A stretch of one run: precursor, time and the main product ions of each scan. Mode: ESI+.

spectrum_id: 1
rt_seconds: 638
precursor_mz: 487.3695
x: [109.099, 121.100, 125.093, 149.130, 161.130, 175.144, 189.162, 201.160, 203.141, 205.157, 397.304, 421.305, 425.335, 435.320, 437.336, 439.320, 451.317, 452.322, 453.330, 469.325, 470.331, 471.340]
relInt: [6, 7, 6, 12, 7, 7, 6, 6, 6, 9, 8, 6, 13, 13, 20, 10, 8, 8, 100, 28, 17, 97]

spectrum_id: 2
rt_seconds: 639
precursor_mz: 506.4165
x: [109.100, 149.131, 157.120, 161.130, 163.146, 189.162, 203.176, 207.171, 263.197, 265.213, 331.257, 413.335, 414.338, 438.338, 439.352, 453.363, 457.357, 471.348, 471.376, 472.379, 488.392, 489.353]
relInt: [8, 100, 9, 9, 6, 11, 7, 12, 9, 11, 7, 65, 12, 8, 11, 12, 8, 26, 27, 7, 8, 17]

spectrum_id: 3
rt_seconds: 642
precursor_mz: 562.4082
x: [95.084, 109.100, 135.114, 147.040, 147.115, 149.129, 161.129, 163.148, 177.161, 191.177, 203.176, 205.156, 217.192, 221.183, 423.359, 424.357, 509.353, 527.365, 528.362, 545.374, 546.385, 562.406]
relInt: [11, 26, 14, 10, 13, 11, 12, 11, 34, 11, 30, 17, 49, 10, 59, 10, 24, 100, 18, 39, 10, 29]

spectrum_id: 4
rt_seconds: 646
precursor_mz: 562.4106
x: [95.084, 109.098, 121.097, 135.115, 149.130, 161.130, 163.144, 177.161, 189.160, 201.162, 203.177, 205.156, 217.192, 307.188, 405.351, 423.356, 424.358, 509.355, 527.365, 528.371, 545.377, 546.382]
relInt: [9, 21, 9, 11, 23, 17, 10, 28, 15, 9, 35, 19, 68, 11, 10, 75, 12, 34, 100, 25, 42, 10]

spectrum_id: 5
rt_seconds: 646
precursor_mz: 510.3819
x: [85.064, 95.084, 109.099, 111.078, 139.074, 149.131, 167.068, 177.089, 237.108, 399.283, 417.294, 441.331, 459.338, 475.371, 476.376]
relInt: [15, 5, 5, 6, 6, 4, 4, 7, 11, 4, 8, 4, 14, 100, 19]

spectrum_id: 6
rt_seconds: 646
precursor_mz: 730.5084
x: [81.067, 91.055, 93.071, 107.084, 109.099, 111.077, 119.084, 121.099, 133.098, 135.112, 145.098, 149.129, 163.145, 175.147, 229.143, 241.139, 263.233, 273.180, 297.168, 337.268, 353.263, 730.510]
relInt: [33, 31, 32, 33, 100, 26, 30, 35, 35, 29, 38, 33, 30, 35, 88, 33, 33, 33, 32, 68, 33, 54]

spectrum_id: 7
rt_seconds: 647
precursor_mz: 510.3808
x: [85.065, 111.079, 139.073, 177.088, 237.110, 417.296, 459.343, 475.372, 476.376]
relInt: [10, 10, 6, 7, 6, 6, 10, 100, 18]

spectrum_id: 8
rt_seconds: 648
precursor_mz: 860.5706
x: [81.070, 93.067, 107.083, 125.093, 149.132, 159.114, 229.142, 245.132, 261.213, 267.154, 269.169, 335.255, 336.255, 351.249, 529.378, 530.381, 531.397, 545.370, 611.453, 613.470, 629.468, 860.562]
relInt: [20, 24, 22, 24, 23, 23, 25, 34, 38, 21, 87, 100, 22, 47, 81, 32, 20, 25, 29, 81, 34, 49]

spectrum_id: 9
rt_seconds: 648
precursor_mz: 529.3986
x: [121.098, 149.129, 151.107, 161.130, 163.069, 177.166, 191.101, 201.171, 205.191, 217.191, 349.302, 435.323, 437.330, 453.324, 455.313, 493.352, 494.374, 495.354, 495.388, 511.371, 512.359, 513.350]
relInt: [44, 37, 40, 65, 32, 32, 33, 34, 48, 32, 35, 32, 47, 33, 32, 61, 38, 70, 58, 68, 54, 100]

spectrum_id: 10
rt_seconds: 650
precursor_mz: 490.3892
x: [95.084, 107.085, 109.099, 121.099, 147.115, 149.130, 159.114, 161.130, 175.146, 189.161, 203.177, 205.192, 235.166, 397.305, 437.337, 439.352, 440.355, 455.347, 456.350, 472.344, 473.357, 474.360]
relInt: [8, 9, 14, 8, 10, 11, 9, 10, 10, 9, 13, 12, 10, 9, 17, 45, 9, 71, 15, 11, 100, 18]

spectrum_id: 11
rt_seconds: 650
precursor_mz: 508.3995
x: [95.083, 109.099, 121.099, 133.100, 135.113, 147.116, 149.130, 151.109, 159.113, 161.129, 173.129, 175.147, 189.162, 191.177, 201.159, 203.176, 217.193, 399.322, 439.351, 455.350, 457.362, 473.352]
relInt: [41, 55, 53, 47, 54, 52, 60, 31, 36, 44, 31, 36, 32, 37, 36, 49, 37, 39, 58, 44, 48, 100]

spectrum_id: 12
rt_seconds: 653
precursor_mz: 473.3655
x: [109.099, 121.100, 147.115, 149.129, 161.130, 167.104, 175.146, 177.161, 189.161, 191.178, 203.176, 205.192, 221.152, 397.305, 421.340, 437.334, 438.339, 439.350, 454.357, 455.347, 456.350, 457.359]
relInt: [13, 9, 8, 10, 10, 9, 7, 8, 10, 11, 8, 9, 8, 7, 10, 45, 33, 44, 8, 100, 53, 33]

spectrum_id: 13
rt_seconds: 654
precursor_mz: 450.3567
x: [95.084, 109.100, 111.117, 121.099, 123.113, 135.116, 137.129, 145.097, 149.129, 151.146, 163.146, 177.163, 205.192, 207.208, 219.209, 233.151, 397.314, 414.306, 415.313, 432.313, 433.309, 435.320]
relInt: [35, 52, 21, 22, 31, 16, 25, 17, 16, 13, 29, 23, 100, 15, 29, 20, 14, 12, 49, 16, 38, 12]

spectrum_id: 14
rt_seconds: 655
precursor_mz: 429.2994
x: [95.084, 109.100, 121.100, 123.114, 125.058, 135.116, 137.131, 179.104, 191.140, 191.178, 193.119, 203.176, 205.192, 207.206, 219.208, 273.254, 355.294, 383.289, 384.295, 411.284, 412.286, 413.299]
relInt: [14, 27, 23, 17, 14, 14, 15, 16, 28, 14, 13, 14, 47, 26, 16, 43, 25, 100, 17, 71, 18, 20]

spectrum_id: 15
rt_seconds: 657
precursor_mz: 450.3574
x: [95.084, 109.100, 111.114, 121.098, 123.115, 135.115, 137.130, 149.131, 151.070, 151.146, 163.145, 177.162, 191.106, 191.176, 205.192, 206.196, 215.145, 219.208, 397.305, 415.313, 432.350, 433.314]
relInt: [35, 30, 10, 11, 36, 11, 16, 17, 11, 15, 13, 13, 14, 10, 100, 12, 12, 19, 12, 49, 13, 33]

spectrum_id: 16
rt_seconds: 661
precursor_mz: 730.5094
x: [81.069, 93.070, 95.085, 107.085, 109.099, 111.078, 121.101, 135.115, 137.093, 139.110, 147.114, 149.127, 155.107, 163.146, 229.140, 241.136, 261.224, 277.212, 335.254, 337.273, 611.460, 730.506]
relInt: [57, 46, 47, 41, 83, 37, 44, 44, 34, 41, 32, 38, 30, 40, 100, 71, 36, 34, 58, 30, 36, 57]

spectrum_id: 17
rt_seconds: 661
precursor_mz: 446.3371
x: [109.099, 137.129, 149.129, 151.148, 163.146, 177.160, 191.177, 203.177, 205.192, 207.209, 273.253, 383.291, 393.309, 410.305, 411.287, 411.318, 412.323, 427.343, 428.317, 429.301, 429.332, 430.336]
relInt: [21, 11, 11, 10, 12, 10, 12, 9, 20, 9, 14, 46, 11, 15, 68, 83, 15, 11, 27, 75, 100, 33]

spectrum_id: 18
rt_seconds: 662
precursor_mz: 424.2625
x: [105.069, 109.098, 133.098, 135.114, 137.130, 147.113, 149.130, 161.131, 173.134, 175.148, 177.162, 189.162, 191.180, 203.177, 217.190, 225.123, 301.154, 302.154, 329.184, 405.345, 407.325, 424.259]
relInt: [100, 7, 8, 4, 8, 5, 4, 4, 6, 4, 7, 5, 7, 10, 8, 13, 20, 4, 13, 5, 12, 28]

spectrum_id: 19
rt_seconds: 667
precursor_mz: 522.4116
x: [95.084, 109.100, 135.115, 147.114, 149.129, 157.121, 161.130, 175.146, 201.162, 203.175, 205.193, 217.194, 251.196, 263.196, 371.287, 389.298, 397.301, 439.349, 453.366, 454.366, 469.356, 505.344]
relInt: [19, 23, 14, 14, 14, 22, 11, 12, 13, 11, 11, 12, 17, 12, 20, 44, 31, 34, 100, 17, 14, 30]

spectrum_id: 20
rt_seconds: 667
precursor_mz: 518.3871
x: [95.084, 109.100, 121.100, 147.119, 149.133, 161.134, 175.146, 189.162, 191.174, 203.178, 217.193, 423.350, 437.333, 441.329, 451.317, 465.334, 467.349, 469.330, 483.342, 483.376, 487.334, 501.345]
relInt: [21, 39, 22, 23, 22, 22, 31, 30, 31, 24, 27, 45, 26, 91, 21, 28, 53, 36, 100, 98, 22, 100]

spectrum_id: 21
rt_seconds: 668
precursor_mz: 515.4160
x: [95.084, 109.097, 121.099, 133.099, 161.126, 189.159, 421.335, 435.319, 439.350, 455.340, 457.357, 467.304, 479.339, 479.376, 480.340, 481.367, 497.357, 498.357, 498.401, 499.338, 499.394, 515.416]
relInt: [22, 30, 26, 19, 19, 19, 47, 23, 43, 57, 30, 29, 27, 23, 36, 68, 78, 53, 53, 63, 27, 100]

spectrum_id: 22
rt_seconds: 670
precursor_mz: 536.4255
x: [109.099, 119.086, 121.098, 135.115, 147.113, 161.131, 175.145, 189.161, 191.177, 203.177, 217.192, 249.181, 325.283, 327.293, 343.295, 385.307, 403.317, 407.358, 441.374, 467.382, 483.374, 501.387]
relInt: [68, 20, 20, 39, 18, 26, 18, 52, 100, 29, 70, 32, 38, 18, 25, 30, 46, 41, 18, 88, 20, 46]

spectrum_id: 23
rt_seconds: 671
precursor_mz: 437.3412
x: [95.085, 109.098, 137.129, 159.115, 163.145, 173.131, 177.160, 187.146, 201.159, 203.176, 205.158, 205.189, 217.121, 217.189, 219.134, 231.133, 233.151, 233.186, 245.148, 401.333, 419.328, 420.329]
relInt: [29, 32, 23, 19, 17, 18, 20, 19, 22, 28, 17, 33, 17, 22, 21, 27, 22, 18, 25, 19, 100, 27]

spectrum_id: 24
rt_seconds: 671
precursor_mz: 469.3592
x: [109.099, 121.099, 147.115, 157.119, 175.146, 177.163, 187.147, 189.160, 191.177, 201.161, 205.158, 217.158, 231.172, 407.324, 423.315, 433.321, 435.319, 437.337, 451.318, 451.343, 452.324, 453.330]
relInt: [15, 9, 12, 12, 10, 11, 9, 10, 10, 10, 8, 9, 9, 9, 7, 11, 57, 10, 35, 33, 14, 100]

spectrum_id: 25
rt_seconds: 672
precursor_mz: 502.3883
x: [107.086, 109.100, 147.044, 147.119, 149.129, 175.142, 181.119, 191.180, 205.193, 219.169, 389.263, 425.287, 427.306, 435.321, 439.347, 449.338, 453.337, 467.340, 484.338, 485.354, 485.415, 486.354]
relInt: [11, 10, 12, 10, 9, 11, 9, 21, 11, 10, 11, 12, 9, 17, 33, 9, 17, 51, 12, 100, 11, 19]

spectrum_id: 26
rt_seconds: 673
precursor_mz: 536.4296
x: [95.084, 109.099, 121.099, 135.114, 161.131, 175.146, 187.143, 189.161, 191.176, 203.176, 217.191, 249.180, 299.268, 325.284, 343.297, 385.304, 403.313, 407.362, 467.382, 468.382, 483.377, 501.387]
relInt: [15, 67, 15, 30, 23, 21, 17, 54, 94, 25, 82, 33, 15, 43, 29, 33, 50, 59, 100, 16, 17, 56]

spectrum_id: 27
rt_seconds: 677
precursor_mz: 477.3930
x: [109.100, 167.104, 191.177, 205.193, 219.208, 399.319, 423.355, 425.370, 441.366, 442.370, 443.378, 459.378, 460.373]
relInt: [4, 5, 11, 10, 5, 4, 7, 7, 100, 27, 14, 25, 12]

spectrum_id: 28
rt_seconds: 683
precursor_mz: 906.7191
x: [109.101, 177.158, 191.175, 193.118, 205.191, 397.310, 399.320, 400.322, 417.329, 418.334, 434.358, 435.360, 437.337, 439.347, 455.347, 456.343, 471.339, 472.343, 473.351, 474.357, 490.381, 491.391]
relInt: [8, 7, 6, 6, 33, 6, 100, 24, 62, 13, 31, 6, 21, 15, 56, 9, 6, 8, 23, 7, 49, 9]

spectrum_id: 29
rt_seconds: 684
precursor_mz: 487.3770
x: [125.094, 143.105, 147.115, 149.130, 175.108, 191.177, 193.155, 205.154, 205.191, 211.165, 425.337, 435.319, 437.334, 451.344, 452.318, 453.330, 455.345, 469.361, 470.328, 470.355, 471.340, 487.372]
relInt: [14, 17, 11, 8, 9, 18, 12, 11, 11, 27, 10, 13, 22, 21, 8, 79, 9, 52, 21, 20, 92, 100]

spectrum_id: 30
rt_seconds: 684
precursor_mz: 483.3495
x: [95.084, 109.097, 119.084, 121.099, 133.100, 161.129, 175.108, 189.165, 201.155, 215.142, 233.149, 263.191, 355.258, 423.357, 433.315, 447.338, 449.309, 449.341, 451.318, 465.327, 466.339, 467.312]
relInt: [24, 33, 17, 30, 16, 22, 17, 19, 22, 18, 28, 31, 23, 31, 20, 27, 18, 28, 23, 100, 25, 55]

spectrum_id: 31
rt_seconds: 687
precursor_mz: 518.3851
x: [109.099, 123.114, 135.116, 149.130, 159.116, 161.130, 163.148, 175.145, 187.146, 191.177, 217.189, 231.138, 441.324, 441.354, 465.327, 467.346, 483.337, 484.339, 500.350, 501.351, 502.360, 518.378]
relInt: [14, 9, 10, 8, 10, 11, 12, 9, 9, 11, 9, 8, 9, 10, 15, 21, 63, 11, 10, 100, 14, 21]

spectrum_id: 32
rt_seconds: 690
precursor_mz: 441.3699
x: [95.084, 107.083, 109.099, 121.099, 135.114, 147.115, 149.129, 161.131, 163.146, 167.104, 189.160, 191.177, 203.178, 205.193, 215.177, 217.191, 407.327, 423.321, 423.356, 424.326, 425.337, 441.364]
relInt: [7, 7, 14, 10, 10, 7, 8, 9, 8, 9, 9, 14, 15, 14, 7, 11, 9, 29, 28, 10, 9, 100]

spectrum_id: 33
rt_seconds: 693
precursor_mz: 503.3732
x: [109.100, 123.114, 147.114, 163.147, 165.125, 183.134, 191.179, 205.156, 205.192, 217.154, 249.180, 315.227, 435.317, 453.333, 454.332, 467.340, 468.349, 469.329, 485.356, 486.361, 487.366, 503.366]
relInt: [9, 7, 10, 9, 9, 16, 10, 7, 10, 8, 12, 8, 11, 19, 6, 26, 10, 27, 64, 32, 34, 100]

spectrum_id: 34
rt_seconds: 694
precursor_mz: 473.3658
x: [131.032, 147.114, 149.130, 161.131, 189.160, 191.177, 203.178, 205.192, 217.192, 231.171, 249.179, 325.306, 326.307, 399.321, 421.340, 427.350, 437.334, 438.338, 439.351, 455.345, 456.348, 457.363]
relInt: [8, 9, 23, 8, 27, 30, 13, 8, 17, 9, 7, 17, 9, 26, 25, 23, 16, 9, 100, 24, 11, 20]

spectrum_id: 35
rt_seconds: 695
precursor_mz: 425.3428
x: [95.084, 109.099, 121.099, 123.114, 135.114, 149.131, 161.130, 163.144, 175.144, 177.160, 179.140, 187.147, 189.162, 191.141, 191.176, 203.177, 215.173, 217.191, 229.194, 407.322, 407.362, 408.364]
relInt: [36, 45, 28, 47, 31, 31, 65, 29, 33, 35, 93, 27, 39, 47, 60, 48, 37, 52, 27, 58, 100, 33]

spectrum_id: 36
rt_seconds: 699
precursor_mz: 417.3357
x: [95.085, 109.100, 121.101, 123.114, 149.130, 163.144, 177.164, 191.176, 193.118, 195.134, 205.193, 207.136, 217.190, 219.206, 335.325, 373.302, 381.308, 383.323, 398.309, 399.319, 400.324, 401.331]
relInt: [13, 12, 7, 9, 10, 11, 8, 11, 7, 8, 50, 7, 7, 11, 13, 9, 15, 19, 13, 100, 26, 20]

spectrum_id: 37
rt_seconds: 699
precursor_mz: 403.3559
x: [95.084, 109.100, 111.077, 111.113, 123.115, 137.131, 149.131, 163.146, 177.162, 179.140, 181.156, 185.151, 191.176, 193.155, 205.192, 206.193, 211.166, 219.207, 275.231, 385.340, 386.340, 403.350]
relInt: [13, 13, 8, 4, 5, 5, 10, 9, 5, 6, 11, 6, 6, 5, 37, 5, 3, 6, 4, 37, 6, 100]

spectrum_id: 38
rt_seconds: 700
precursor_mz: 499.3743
x: [190.118, 236.124, 237.125, 254.133, 255.140, 292.186, 310.196, 311.201, 366.257, 421.335, 422.321, 423.322, 451.312, 463.384, 465.349, 469.325, 481.358, 482.342, 483.336]
relInt: [5, 59, 6, 86, 5, 7, 100, 12, 33, 4, 24, 6, 8, 5, 4, 7, 8, 19, 32]

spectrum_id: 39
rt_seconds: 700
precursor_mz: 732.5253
x: [81.069, 91.055, 93.069, 95.085, 107.083, 109.100, 121.098, 133.100, 139.109, 147.117, 155.105, 163.145, 171.116, 175.147, 229.141, 241.139, 263.230, 275.201, 277.215, 337.268, 491.362, 613.472]
relInt: [27, 21, 25, 44, 23, 41, 32, 23, 34, 26, 30, 21, 24, 21, 50, 62, 23, 20, 19, 100, 35, 40]

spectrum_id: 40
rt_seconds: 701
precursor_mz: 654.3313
x: [581.236, 582.239, 637.296, 638.300]
relInt: [19, 5, 100, 18]

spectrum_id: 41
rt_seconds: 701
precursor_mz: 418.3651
x: [95.084, 109.098, 123.114, 135.113, 137.129, 149.130, 163.144, 165.126, 191.177, 203.176, 205.190, 219.207, 335.324, 365.312, 382.317, 383.325, 384.329, 399.318, 400.325, 401.333, 402.338, 418.361]
relInt: [8, 8, 9, 5, 5, 7, 7, 5, 13, 8, 14, 8, 23, 9, 6, 65, 12, 20, 22, 69, 12, 100]

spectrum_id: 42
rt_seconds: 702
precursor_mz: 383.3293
x: [95.083, 107.083, 109.099, 121.100, 133.099, 135.114, 137.130, 149.128, 161.130, 163.145, 175.146, 177.163, 179.140, 189.162, 191.176, 193.157, 203.176, 205.190, 215.177, 365.287, 365.314, 383.324]
relInt: [11, 9, 10, 16, 7, 15, 8, 15, 17, 25, 22, 13, 7, 13, 34, 7, 17, 7, 8, 7, 15, 100]

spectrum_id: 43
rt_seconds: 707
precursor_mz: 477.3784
x: [109.100, 123.113, 149.129, 163.146, 177.162, 179.104, 191.176, 205.191, 273.255, 423.316, 423.355, 424.321, 424.354, 425.369, 441.364, 442.335, 442.366, 443.346, 459.347, 460.342, 460.377, 461.352]
relInt: [18, 13, 11, 16, 14, 16, 22, 36, 11, 21, 15, 17, 12, 15, 100, 81, 72, 27, 36, 27, 16, 18]

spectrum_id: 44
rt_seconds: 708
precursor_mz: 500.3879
x: [121.100, 141.052, 191.178, 203.140, 217.155, 229.157, 297.180, 315.191, 335.324, 353.339, 405.332, 406.334, 433.305, 441.365, 447.340, 451.315, 465.356, 466.346, 469.323, 470.324, 483.340, 484.345]
relInt: [6, 17, 9, 81, 7, 16, 8, 21, 15, 8, 100, 12, 22, 9, 11, 22, 29, 8, 35, 7, 80, 11]

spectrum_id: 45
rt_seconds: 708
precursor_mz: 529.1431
x: [91.053, 92.056, 123.023, 152.980, 240.081, 272.052, 273.055, 332.020]
relInt: [100, 5, 4, 30, 32, 49, 5, 5]

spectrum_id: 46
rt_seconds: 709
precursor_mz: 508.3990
x: [95.085, 109.098, 119.085, 121.099, 137.130, 147.113, 149.130, 161.131, 163.146, 177.162, 191.174, 203.173, 205.190, 217.190, 233.189, 405.333, 429.333, 430.330, 455.346, 473.357, 490.360, 491.365]
relInt: [28, 32, 13, 18, 23, 19, 14, 28, 19, 18, 17, 16, 43, 14, 14, 22, 41, 15, 23, 49, 14, 100]

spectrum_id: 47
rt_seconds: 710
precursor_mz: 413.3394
x: [95.084, 109.098, 121.099, 123.114, 147.114, 149.130, 150.133, 157.119, 161.129, 163.147, 175.146, 177.160, 189.159, 191.175, 195.136, 203.175, 209.147, 237.180, 251.194, 271.236, 395.288, 397.306]
relInt: [8, 11, 10, 6, 10, 100, 8, 6, 15, 14, 27, 14, 17, 8, 10, 12, 6, 6, 9, 6, 7, 12]

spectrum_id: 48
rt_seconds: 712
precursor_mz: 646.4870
x: [79.055, 85.064, 95.083, 109.099, 121.097, 123.114, 135.115, 147.115, 183.136, 235.200, 251.200, 257.170, 309.237, 325.232, 439.304, 491.365, 492.369, 505.382, 525.375, 561.443, 562.439, 646.481]
relInt: [10, 10, 16, 13, 12, 18, 11, 14, 12, 19, 13, 39, 100, 21, 12, 75, 19, 13, 10, 77, 15, 11]

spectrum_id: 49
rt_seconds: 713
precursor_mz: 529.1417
x: [91.052, 123.026, 152.979, 240.081, 272.054, 273.059]
relInt: [100, 6, 24, 37, 45, 7]

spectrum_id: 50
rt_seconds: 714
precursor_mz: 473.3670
x: [109.099, 125.058, 147.114, 149.129, 163.145, 175.145, 177.161, 181.120, 189.161, 191.177, 201.161, 203.177, 205.192, 217.192, 247.165, 275.233, 437.333, 438.338, 439.350, 455.346, 456.349, 457.359]
relInt: [8, 12, 8, 8, 8, 8, 11, 8, 15, 10, 9, 13, 22, 10, 13, 12, 53, 35, 52, 100, 58, 41]

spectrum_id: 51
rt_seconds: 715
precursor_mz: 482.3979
x: [95.084, 133.100, 149.129, 177.168, 189.159, 201.160, 203.139, 203.175, 205.155, 205.189, 206.162, 215.177, 217.192, 229.154, 423.354, 424.356, 441.364, 442.369, 447.348, 449.349, 465.333, 482.391]
relInt: [2, 3, 3, 4, 4, 3, 7, 3, 8, 3, 2, 3, 8, 3, 30, 6, 25, 3, 3, 2, 6, 100]

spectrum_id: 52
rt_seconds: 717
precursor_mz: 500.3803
x: [159.112, 177.161, 187.146, 195.131, 203.139, 203.171, 205.154, 229.162, 231.168, 233.190, 245.188, 423.360, 441.359, 442.364, 447.345, 451.310, 464.345, 465.358, 466.365, 469.317, 483.377, 484.376]
relInt: [6, 8, 7, 11, 37, 7, 6, 7, 6, 7, 7, 23, 23, 9, 8, 17, 7, 51, 14, 14, 100, 16]

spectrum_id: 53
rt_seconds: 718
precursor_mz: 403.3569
x: [95.083, 109.100, 111.079, 129.088, 135.115, 149.129, 153.124, 163.145, 171.135, 181.155, 191.176, 193.155, 199.167, 205.192, 385.341, 386.343, 403.351]
relInt: [6, 7, 18, 11, 7, 4, 17, 4, 19, 6, 3, 3, 3, 22, 74, 16, 100]

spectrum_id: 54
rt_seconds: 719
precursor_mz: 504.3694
x: [95.085, 109.098, 123.115, 125.060, 161.129, 163.146, 171.063, 188.088, 189.160, 191.176, 205.190, 219.206, 273.254, 299.269, 317.278, 437.334, 451.348, 455.344, 469.358, 470.366, 487.336, 487.367]
relInt: [10, 10, 12, 11, 8, 23, 50, 100, 15, 14, 16, 9, 25, 37, 49, 13, 8, 11, 83, 17, 32, 31]

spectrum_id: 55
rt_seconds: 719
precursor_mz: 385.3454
x: [95.084, 107.084, 109.100, 111.078, 123.115, 135.115, 149.129, 153.125, 161.129, 163.147, 165.125, 177.162, 179.140, 191.176, 193.155, 205.192, 207.167, 217.190, 231.208, 287.269, 367.300, 385.341]
relInt: [4, 2, 5, 24, 3, 7, 3, 17, 1, 2, 3, 2, 11, 2, 2, 14, 1, 2, 2, 2, 1, 100]

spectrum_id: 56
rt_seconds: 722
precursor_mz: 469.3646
x: [109.098, 121.098, 147.113, 149.128, 157.120, 161.129, 177.162, 189.161, 191.176, 201.161, 203.142, 203.176, 229.154, 251.195, 417.314, 435.320, 437.339, 451.318, 451.348, 452.332, 453.329, 469.358]
relInt: [12, 9, 10, 10, 13, 7, 8, 9, 12, 7, 11, 16, 7, 7, 11, 38, 17, 34, 25, 16, 90, 100]

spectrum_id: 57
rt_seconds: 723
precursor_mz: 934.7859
x: [191.178, 205.192, 219.207, 223.165, 235.167, 249.180, 423.353, 441.366, 442.371, 476.401, 477.404]
relInt: [6, 14, 7, 6, 6, 4, 5, 100, 19, 25, 5]

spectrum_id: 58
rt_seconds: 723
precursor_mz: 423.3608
x: [95.084, 109.099, 121.100, 135.114, 147.113, 149.130, 161.129, 177.159, 191.177, 203.175, 205.154, 209.113, 217.190, 231.169, 237.109, 255.118, 293.169, 299.231, 311.179, 367.240, 405.347, 423.355]
relInt: [6, 50, 5, 6, 6, 5, 6, 6, 6, 14, 6, 8, 11, 5, 31, 14, 13, 8, 8, 7, 6, 100]

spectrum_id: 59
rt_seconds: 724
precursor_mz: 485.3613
x: [149.129, 161.131, 163.147, 187.146, 201.161, 203.140, 205.155, 217.155, 229.153, 395.281, 409.305, 411.319, 419.322, 431.341, 435.315, 449.345, 450.362, 451.310, 453.325, 467.344, 468.339, 469.325]
relInt: [22, 14, 14, 15, 14, 14, 44, 22, 17, 29, 19, 26, 17, 23, 18, 42, 22, 35, 23, 55, 18, 100]

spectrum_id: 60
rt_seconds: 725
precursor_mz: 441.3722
x: [95.084, 109.099, 121.099, 123.114, 149.131, 161.130, 163.145, 177.161, 187.145, 189.161, 191.176, 203.176, 205.155, 205.191, 217.191, 219.207, 223.166, 235.165, 407.327, 423.358, 424.358, 425.334]
relInt: [35, 52, 18, 22, 29, 19, 24, 45, 19, 21, 64, 27, 19, 79, 30, 38, 21, 32, 17, 100, 36, 21]

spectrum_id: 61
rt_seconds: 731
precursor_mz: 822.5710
x: [147.042, 148.046, 229.137, 329.264, 335.248, 353.263, 475.296, 629.398, 630.403, 753.519, 754.520]
relInt: [100, 8, 4, 7, 6, 7, 14, 25, 7, 14, 4]

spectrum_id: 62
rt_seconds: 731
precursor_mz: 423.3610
x: [95.082, 107.083, 109.099, 135.112, 147.114, 161.129, 163.146, 173.131, 187.143, 189.163, 191.177, 203.177, 205.155, 205.188, 217.190, 219.172, 231.170, 233.185, 245.221, 299.230, 405.349, 406.333]
relInt: [10, 9, 100, 15, 9, 12, 16, 9, 10, 11, 20, 36, 21, 17, 25, 14, 11, 8, 10, 12, 40, 8]

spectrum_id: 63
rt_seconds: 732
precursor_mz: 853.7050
x: [121.098, 163.144, 177.161, 191.140, 203.176, 205.155, 205.193, 217.192, 231.170, 299.231, 409.340, 410.346, 427.351, 428.356]
relInt: [4, 5, 18, 17, 8, 5, 6, 23, 9, 11, 86, 15, 100, 18]

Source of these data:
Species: Euphorbia platyclada
Acquired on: Maxis II q-TOF
Study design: Untargeted LC-MS/MS profiling of various Euphorbia species and plant parts (stems, trunks, pools) with QC and solvent blank runs. The design compares species, with no intervention.
Preparation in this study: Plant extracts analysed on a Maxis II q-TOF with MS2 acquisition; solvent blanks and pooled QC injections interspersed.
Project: Various plant parts
